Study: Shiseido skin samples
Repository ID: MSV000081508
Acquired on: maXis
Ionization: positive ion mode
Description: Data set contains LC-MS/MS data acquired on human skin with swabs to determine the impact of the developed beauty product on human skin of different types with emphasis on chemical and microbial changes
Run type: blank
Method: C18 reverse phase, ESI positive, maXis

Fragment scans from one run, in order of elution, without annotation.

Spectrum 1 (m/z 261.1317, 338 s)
84.9604 → 22;
142.9964 → 8;
158.9724 → 12;
161.0105 → 24;
176.9764 → 16;
179.0256 → 27;
181.0352 → 18;
183.0182 → 8;
194.9911 → 17;
199.9277 → 12;
219.0285 → 25;
219.1247 → 9;
221.0708 → 12;
261.1316 → 100

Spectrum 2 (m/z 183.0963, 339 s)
99.0033 → 100;
114.0672 → 3;
120.9824 → 11;
125.0581 → 21;
139.9935 → 19;
141.0508 → 13;
159.9697 → 16;
167.0221 → 17;
167.1102 → 12;
179.0180 → 12

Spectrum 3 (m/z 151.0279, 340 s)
109.0498 → 33;
115.0070 → 45;
116.0049 → 21;
133.0183 → 55;
139.0157 → 22;
151.0304 → 100

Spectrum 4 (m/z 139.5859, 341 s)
87.0262 → 54;
88.0218 → 33;
90.0286 → 4;
96.0336 → 100;
99.0033 → 65;
99.0327 → 38;
102.9978 → 41;
105.0366 → 48;
114.0402 → 21;
115.0034 → 26;
116.0109 → 33;
117.0454 → 40;
120.0479 → 33;
121.0392 → 40

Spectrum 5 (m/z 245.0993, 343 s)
144.0011 → 9;
144.0392 → 8;
162.0048 → 9;
163.0401 → 10;
181.0432 → 19;
195.0476 → 9;
203.0291 → 7;
210.2070 → 8;
217.0642 → 10;
229.1292 → 2;
245.0992 → 100

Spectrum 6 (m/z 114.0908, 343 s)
113.0577 → 16;
114.0508 → 6;
114.0704 → 17;
114.0919 → 100

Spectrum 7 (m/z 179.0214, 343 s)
84.9586 → 16;
91.8892 → 5;
96.0553 → 30;
118.9908 → 16;
139.0507 → 13;
143.0071 → 28;
161.0056 → 24;
179.0232 → 100

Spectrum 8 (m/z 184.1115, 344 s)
99.0052 → 46;
101.0696 → 23;
106.0668 → 18;
116.0001 → 8;
117.0138 → 23;
123.0146 → 19;
144.1217 → 15;
156.0854 → 26;
165.0088 → 16;
166.0866 → 22;
184.1121 → 100

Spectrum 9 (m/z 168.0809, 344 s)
90.9811 → 30;
96.0327 → 94;
105.0417 → 52;
107.0742 → 39;
115.0071 → 42;
116.0496 → 59;
117.0569 → 79;
118.0571 → 35;
125.0561 → 38;
126.0618 → 51;
127.0719 → 95;
133.0186 → 100;
135.0636 → 39;
151.0313 → 74

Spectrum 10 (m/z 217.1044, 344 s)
117.0215 → 13;
133.0218 → 10;
151.0260 → 9;
157.0427 → 1;
157.0752 → 14;
167.0016 → 6;
174.0193 → 8;
174.9706 → 5;
175.0707 → 15;
176.9832 → 2;
188.9738 → 11;
217.1055 → 100

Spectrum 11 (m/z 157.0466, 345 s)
78.0208 → 36;
84.9618 → 14;
97.9899 → 10;
99.0229 → 12;
105.0395 → 26;
108.0572 → 6;
116.0469 → 16;
125.0519 → 17;
128.0741 → 10;
129.0739 → 8;
133.0200 → 9;
139.1146 → 12;
140.0699 → 9;
157.0467 → 100

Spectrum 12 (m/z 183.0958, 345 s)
99.0039 → 100;
99.9493 → 9;
117.0191 → 32;
131.0006 → 14;
141.0505 → 14
